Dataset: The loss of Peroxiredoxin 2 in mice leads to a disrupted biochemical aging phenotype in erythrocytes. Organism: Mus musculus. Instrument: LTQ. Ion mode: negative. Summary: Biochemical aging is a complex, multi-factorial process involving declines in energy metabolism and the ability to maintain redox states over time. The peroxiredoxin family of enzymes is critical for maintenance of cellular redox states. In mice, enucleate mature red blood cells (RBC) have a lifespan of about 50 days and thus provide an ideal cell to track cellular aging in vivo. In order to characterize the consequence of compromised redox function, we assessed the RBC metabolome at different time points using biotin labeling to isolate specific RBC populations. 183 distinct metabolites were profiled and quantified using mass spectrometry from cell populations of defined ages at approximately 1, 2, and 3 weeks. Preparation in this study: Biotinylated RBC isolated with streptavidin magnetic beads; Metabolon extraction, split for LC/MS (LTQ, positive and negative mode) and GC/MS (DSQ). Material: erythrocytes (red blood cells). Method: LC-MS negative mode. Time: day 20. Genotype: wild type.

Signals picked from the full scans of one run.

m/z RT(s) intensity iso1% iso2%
258.5 6 1.0e3 - -
266.5 6 9.3e2 - -
373.0 7 1.3e3 - -
328.7 7 9.2e2 - -
332.8 8 1.1e3 - -
329.2 10 1.0e3 - -
222.3 11 2.0e3 - -
272.5 11 8.9e2 - -
262.2 13 9.5e2 - -
372.7 13 1.1e3 - -
282.4 15 1.4e3 - -
332.7 15 9.3e2 - -
328.9 17 1.2e3 - -
244.2 18 1.1e3 - -
252.5 20 9.7e2 - -
244.9 21 1.3e3 - -
222.6 23 3.5e3 - -
333.2 24 1.1e3 - -
364.4 28 1.1e3 - -
244.4 29 9.4e2 - -
195.0 29 2.6e3 - -
278.2 30 1.3e3 - -
314.7 31 9.4e2 - -
216.2 31 1.2e3 - -
222.1 32 9.3e2 - -
316.5 33 1.6e3 - -
796.5 33 1.2e3 - -
400.5 33 1.5e3 - -
823.3 33 1.3e3 62 -
324.9 33 1.2e3 - -
342.9 33 1.1e3 - -
474.1 33 1.0e3 - -
274.0 33 1.0e3 - -
870.6 33 9.5e2 - -
439.1 33 9.5e2 - -
604.7 33 1.1e4 14 -
369.0 33 4.6e3 - -
678.7 33 1.9e3 - -
311.2 33 9.0e2 - -
432.8 34 5.7e3 - -
309.0 34 2.4e3 - -
286.2 34 2.2e3 - -
422.2 34 1.6e3 - -
275.1 34 1.1e4 - -
191.1 34 9.1e3 15 -
524.8 34 5.7e3 - -
334.9 34 3.4e3 - -
291.0 34 2.8e3 - -
538.4 34 2.3e3 - -
376.9 34 2.1e3 33 -
665.2 34 1.7e3 - -
556.8 34 1.6e3 - -
518.1 34 1.4e3 - -
520.4 34 1.3e3 - -
522.1 35 6.3e3 - -
636.4 35 1.3e3 - -
540.8 35 1.0e3 - -
301.1 35 2.0e3 - -
468.8 35 1.5e3 - -
579.1 35 1.2e3 - -
436.8 36 1.1e4 - -
526.3 36 3.2e3 - -
372.9 36 2.6e3 - -
228.4 36 2.5e3 - -
273.1 36 1.2e3 - -
289.1 36 1.1e4 - -
269.1 36 9.6e3 - -
460.6 36 9.1e3 - -
435.7 36 8.1e3 - -
451.8 36 7.6e3 - -
480.6 36 4.7e3 - -
534.6 36 4.5e3 20 -
134.2 36 4.5e3 - -
456.8 36 3.3e3 - -
526.7 36 3.3e3 43 -
446.9 36 3.1e3 - -
542.7 36 3.1e3 - -
660.4 36 2.6e3 - -
616.7 36 2.5e3 40 -
428.9 36 2.5e3 - -
632.6 36 2.1e3 - -
598.5 36 2.1e3 - -
528.5 36 2.0e3 - -
638.0 36 1.9e3 - -
302.8 36 1.6e3 - -
640.6 36 1.5e3 - -
676.7 36 1.3e3 - -
279.2 36 1.2e3 - -
592.4 36 1.2e3 - -
720.4 36 1.2e3 - -
781.1 36 1.1e3 - -
714.2 36 1.1e3 - -
629.8 36 9.7e2 - -
756.5 36 9.3e2 - -
560.3 36 1.1e4 - -
117.2 36 1.1e4 - -
650.6 36 9.8e3 23 15
478.3 36 8.5e3 - -
464.6 36 6.3e3 - -
387.0 36 5.4e3 - -
359.0 36 4.9e3 - -
484.7 36 4.9e3 - -
748.1 36 4.3e3 - -
533.6 36 4.1e3 - -
522.9 36 4.0e3 - -
549.5 36 3.4e3 - -
529.9 36 3.0e3 - -
582.5 36 2.2e3 - -
536.6 36 2.2e3 - -
554.7 36 2.1e3 - -
375.0 36 1.8e3 - -
686.7 36 1.6e3 - -
257.2 36 1.5e3 - -
715.5 36 1.4e3 - -
717.9 36 1.4e3 61 -
600.4 36 1.4e3 - -
487.1 36 1.4e3 - -
623.6 36 1.1e3 - -
722.1 36 9.5e2 - -
187.1 37 1.2e4 - -
366.8 37 7.9e3 - -
480.5 37 6.5e3 - -
364.0 37 6.0e3 - -
402.6 37 5.6e3 - -
562.4 37 4.4e3 - -
548.7 37 3.0e3 - -
748.8 37 2.8e3 - -
647.8 37 2.7e3 - -
500.6 37 2.0e3 - -
525.9 37 1.9e3 - -
242.4 37 1.5e3 - -
558.7 37 1.3e3 - -
375.9 37 1.0e3 - -
498.9 37 1.0e3 - -
252.5 37 1.2e4 - -
271.1 37 2.3e3 - -
386.3 37 2.1e3 - -
402.9 37 2.0e3 - -
426.9 37 1.8e3 - -
333.3 37 1.8e3 - -
280.6 37 1.3e3 - -
496.2 37 1.2e3 - -
431.0 37 1.0e3 - -
230.1 38 7.7e3 - -
288.2 38 2.7e3 - -
365.7 38 2.2e3 - -
904.5 38 2.0e3 - -
476.2 38 1.8e3 - -
441.0 38 1.3e3 - -
236.3 38 1.1e3 - -
806.3 38 6.0e3 - -
345.0 38 2.4e3 - -
443.1 38 2.3e3 - -
237.3 38 1.7e3 - -
401.1 38 1.5e3 - -
878.6 38 8.9e2 - -
160.2 39 8.6e3 - -
170.1 39 6.1e3 - -
340.9 39 5.3e3 - -
347.1 39 4.4e3 - -
233.9 39 2.9e3 - -
114.1 39 2.9e3 - -
741.9 39 1.3e3 - -
345.8 39 1.0e3 - -
131.2 39 8.8e3 - -
181.2 39 8.6e3 - -
296.9 39 5.9e3 - -
622.3 39 4.1e3 - -
568.1 39 2.8e3 - -
290.1 39 2.6e3 - -
204.3 39 2.2e3 - -
240.4 39 2.0e3 - -
351.1 39 1.8e3 - -
508.1 39 1.2e3 - -
200.0 39 1.0e4 - -
409.1 39 9.1e3 - -
358.1 39 9.0e3 - -
355.1 39 7.0e3 - -
432.0 39 3.7e3 - -
188.1 39 1.9e3 - -
376.8 39 1.3e3 - -
148.1 40 7.6e3 - -
238.9 40 6.4e3 - -
208.9 40 1.0e4 - -
622.7 41 1.2e4 - -
685.7 41 1.1e4 - -
342.7 41 1.1e4 - -
386.6 41 1.1e4 - -
667.6 41 1.0e4 - -
853.4 41 1.2e4 - -
620.6 41 1.2e4 - -
626.5 41 1.2e4 - -
147.1 41 1.1e4 - -
227.0 41 1.1e4 - -
773.7 41 1.1e4 - -
325.0 41 1.1e4 - -
587.1 41 1.1e4 - -
374.7 41 1.0e4 - -
627.6 41 1.0e4 - -
839.6 41 9.7e3 - -
